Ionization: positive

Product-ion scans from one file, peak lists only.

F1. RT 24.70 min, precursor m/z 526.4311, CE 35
510.4294	20
510.3821	13
509.3785	100
328.2149	32
328.1897	18
309.1995	3
283.1829	5
239.1546	4
227.2058	7
227.1917	3
221.1432	4
177.1153	4

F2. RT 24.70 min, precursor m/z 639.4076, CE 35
553.2568	90
553.2210	55
375.1706	100

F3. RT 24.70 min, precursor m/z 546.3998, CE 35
530.3570	3
530.2748	7
529.2953	100
403.2083	3

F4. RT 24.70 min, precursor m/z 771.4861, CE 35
771.4833	100

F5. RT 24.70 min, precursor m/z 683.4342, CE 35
612.3439	12
599.3310	25
598.3278	100
597.3246	19
558.2966	22
557.2924	7
436.2235	7
430.0887	8
429.0896	6
420.2281	16
419.2249	14
331.1726	8
287.1464	6
243.1202	6

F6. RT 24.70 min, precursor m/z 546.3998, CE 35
530.2733	18
529.2857	100
403.1553	4

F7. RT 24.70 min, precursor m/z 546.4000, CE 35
530.2642	11
529.2809	100
335.1991	3

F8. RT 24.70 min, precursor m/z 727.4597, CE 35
641.3125	100
641.3007	89

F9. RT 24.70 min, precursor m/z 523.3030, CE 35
514.3794	29
506.3806	27
506.3351	32
505.3338	100
505.2865	16
422.2371	14
397.3073	10
382.2045	56
381.2005	16
178.2303	8

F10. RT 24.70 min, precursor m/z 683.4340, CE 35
597.2945	94
597.2651	72
597.2572	100
419.2324	86

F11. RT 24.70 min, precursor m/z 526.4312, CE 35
510.4293	5
510.3819	3
509.3782	27
328.2148	9
328.1897	5
327.2314	5
327.2113	100

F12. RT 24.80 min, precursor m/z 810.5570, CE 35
794.5762	100
794.4826	72
749.5429	28
749.4571	20
705.5135	17
667.4219	35
667.3495	24
353.2284	16
335.2685	38
335.2427	21
309.1998	16
291.2400	82
291.2193	42
247.2117	16

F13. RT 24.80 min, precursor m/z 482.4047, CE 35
466.4001	16
466.3578	11
465.4296	6
465.3968	100
465.3545	65
411.2437	4
411.2081	3
284.1868	4
283.1831	4
283.1629	2

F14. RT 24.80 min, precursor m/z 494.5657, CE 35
437.2522	34
437.2135	100
298.3554	9
270.3230	18
270.3044	10
256.2419	7
255.2386	13

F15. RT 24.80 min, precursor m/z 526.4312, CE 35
510.4296	15
510.3819	10
509.4633	6
509.4259	100
509.3782	66
328.2151	9
328.1903	5
327.1866	4
227.2061	3

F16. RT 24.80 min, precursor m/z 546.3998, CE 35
530.2528	19
529.2744	100
403.1566	8

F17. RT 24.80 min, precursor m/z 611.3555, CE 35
485.3665	30
485.3215	19
441.3375	12
357.0802	14
356.0821	38
356.0538	22
355.0815	30
355.0536	16
311.3037	18
311.2810	11
284.2744	22
283.2712	100
283.2513	51
255.2384	13

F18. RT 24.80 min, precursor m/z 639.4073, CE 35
554.2066	7
554.1655	7
553.2652	100
513.2622	9
513.2471	8
375.2168	8
375.1249	9
287.0466	7

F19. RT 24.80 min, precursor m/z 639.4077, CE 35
553.2306	100
513.1905	9
513.1519	10
375.1632	9
375.1083	7

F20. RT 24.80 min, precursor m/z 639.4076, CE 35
553.2454	100
513.3113	10
513.2510	8
375.1834	28
287.1504	15

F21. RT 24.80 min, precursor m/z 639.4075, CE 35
553.2496	100
513.2389	9
513.1769	11
375.2023	7
375.1700	8

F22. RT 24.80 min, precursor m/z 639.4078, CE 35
553.2441	100
513.2689	8
513.2117	8
375.2305	7
375.0980	6

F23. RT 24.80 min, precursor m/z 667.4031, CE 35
667.4044	100
649.4433	7
621.3968	17
581.2929	21
579.3505	3
553.2979	5
541.2618	10
513.2669	2
447.2198	2
403.1939	6
315.1774	3
315.1413	3
287.1463	3
271.1517	4

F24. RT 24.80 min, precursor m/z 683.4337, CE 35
597.2645	90
597.2541	100
419.1386	35
331.1806	50

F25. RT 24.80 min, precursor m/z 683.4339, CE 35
597.3015	100
597.2535	91

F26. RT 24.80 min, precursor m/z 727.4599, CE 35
641.3111	100

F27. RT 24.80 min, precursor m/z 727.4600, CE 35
641.3094	72
641.2695	100

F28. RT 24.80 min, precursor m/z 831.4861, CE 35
745.4313	65
705.4088	100
605.2052	84

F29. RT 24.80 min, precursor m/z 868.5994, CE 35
852.5761	22
851.5727	100
811.5998	16
810.5965	57
808.5842	6
807.5473	7
711.4173	10
686.5329	31
685.5259	33
684.5226	25
631.3773	9
349.2732	10
305.9809	6
305.2477	18

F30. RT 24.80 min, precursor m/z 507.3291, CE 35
435.2514	15
435.2133	9
421.2351	100
421.1988	10
381.1703	63
287.1547	22
287.1342	11
259.1219	19
259.1045	9
243.1263	52
243.1105	27
199.0983	13
171.0658	27
155.0704	21

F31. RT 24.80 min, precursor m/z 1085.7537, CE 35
1085.7529	100

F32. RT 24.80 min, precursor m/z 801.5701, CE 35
801.5696	100
785.5630	1
729.4024	2
601.3921	1
551.3037	1
283.2631	1

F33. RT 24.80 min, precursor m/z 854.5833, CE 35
838.6061	20
838.5046	14
837.6812	4
837.6027	100
793.5728	5
711.4515	7
711.3723	5
599.5284	4
597.5132	6
353.2280	4
335.2685	8
335.2428	4
291.2400	17
291.2192	9

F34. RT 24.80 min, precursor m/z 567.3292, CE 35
549.3625	18
521.3301	16
521.2801	6
441.3376	100
441.2988	64
430.9287	12
426.2316	9
341.0405	37
341.0159	5
328.3496	15
327.3457	9
310.3179	9
298.3550	17
298.3342	4

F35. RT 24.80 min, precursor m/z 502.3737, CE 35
486.2414	18
485.2634	100

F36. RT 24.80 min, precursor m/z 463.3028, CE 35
419.2405	14
391.2230	17
378.2128	16
377.1754	14
338.1763	29
338.1500	17
243.1264	37
243.1105	17
215.0939	60
215.0806	25
199.0984	100
199.0865	40
171.0659	13
155.0705	13

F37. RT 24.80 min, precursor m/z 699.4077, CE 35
614.3312	6
613.3264	97
613.2627	68
573.4244	100
573.3671	60
435.2138	10
331.1977	22

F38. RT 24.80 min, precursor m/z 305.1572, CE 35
305.1571	84
287.1273	10
283.0303	60
281.9035	22
262.2247	7
261.2213	100
261.1312	28
236.9069	24
212.2371	10
180.1018	7
165.0909	19
164.9203	6
149.0960	7
147.0805	32

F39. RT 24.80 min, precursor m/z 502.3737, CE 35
486.2347	23
485.2750	14
485.2701	100

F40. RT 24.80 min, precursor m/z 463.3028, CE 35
419.2406	19
391.2229	25
378.2130	16
377.2065	100
377.1754	60
338.1763	27
338.1500	15
243.1263	32
243.1103	15
215.0938	55
215.0806	23
199.0983	89
199.0865	35
155.0704	12

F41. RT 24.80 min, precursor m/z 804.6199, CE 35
788.5957	12
787.5924	57
662.4552	18
661.4518	100
617.4257	6
591.3583	20
573.3992	5
535.3110	11
417.3726	15
353.2168	3
335.2580	5
309.1907	3
291.2318	9
273.2213	3

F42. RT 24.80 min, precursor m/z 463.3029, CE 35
391.2231	5
378.2130	4
377.2066	16
377.1755	4
338.1763	7
338.1500	4
337.1468	100
243.1264	12
243.1105	5
215.0939	17
215.0806	7
199.0984	27
199.0865	11
171.0660	4

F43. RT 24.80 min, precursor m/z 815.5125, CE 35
815.4477	100

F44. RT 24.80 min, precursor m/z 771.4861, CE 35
771.4437	100

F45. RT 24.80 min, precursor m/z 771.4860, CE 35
771.4522	100

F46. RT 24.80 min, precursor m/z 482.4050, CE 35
466.4004	23
466.3579	15
465.3546	100
446.0774	2
411.2436	8
411.2087	5
284.1866	7
283.1831	76
283.1628	13
283.1507	3
227.1329	4
164.9233	3

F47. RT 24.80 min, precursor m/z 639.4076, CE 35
553.2423	50
553.2234	100
513.2033	42

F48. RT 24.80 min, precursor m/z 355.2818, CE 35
339.0491	7
332.9271	8
331.9263	37
331.9011	20
313.9148	10
309.1403	8
297.2510	8
286.0183	35
285.9974	20
284.9976	100
275.1547	9
268.9859	22
268.9674	11
267.0064	13

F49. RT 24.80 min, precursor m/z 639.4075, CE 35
553.2324	100
375.1552	14

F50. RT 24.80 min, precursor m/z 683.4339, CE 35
597.2738	100

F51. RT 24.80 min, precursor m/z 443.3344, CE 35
443.3341	100
427.3053	4
398.2984	2
397.2952	2
351.2001	1
317.1859	3
316.1836	7
315.1803	4
306.8947	1
299.1492	1
272.1574	2
271.1541	4
261.1309	11

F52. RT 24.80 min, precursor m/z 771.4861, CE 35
685.2929	100

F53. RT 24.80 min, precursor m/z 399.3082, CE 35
399.3079	100
383.2792	4
371.2275	1
319.1110	2
299.1618	2
287.0890	2
273.1595	4
272.1574	11
271.1540	6
256.1261	1
255.1227	3
228.1312	1
227.1277	3
217.1046	11

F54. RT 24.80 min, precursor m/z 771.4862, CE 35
685.3025	100

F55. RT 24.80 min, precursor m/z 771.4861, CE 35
771.4084	100

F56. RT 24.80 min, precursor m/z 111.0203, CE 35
111.0203	100
109.0194	6
100.0138	38
99.0136	3
97.0096	3
91.0086	3
88.0043	11
83.0491	2
78.9990	14
69.9937	4
69.0699	2

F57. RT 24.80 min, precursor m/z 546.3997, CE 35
530.2541	30
529.3135	100
403.2027	7

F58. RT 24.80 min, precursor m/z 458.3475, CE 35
449.8257	5
449.7856	2
442.3411	100
387.2521	2
386.7515	5
316.1931	9
316.1695	5
315.1897	56
315.1662	30
248.9656	12
248.9492	5

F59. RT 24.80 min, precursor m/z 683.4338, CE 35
597.2867	72
597.2773	80
597.2649	83
419.1662	100

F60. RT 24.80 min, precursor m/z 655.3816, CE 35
570.3033	10
569.2975	59
569.2406	39
529.3956	100
529.3446	66
485.3664	20
485.3219	4
403.2457	2
391.1845	10
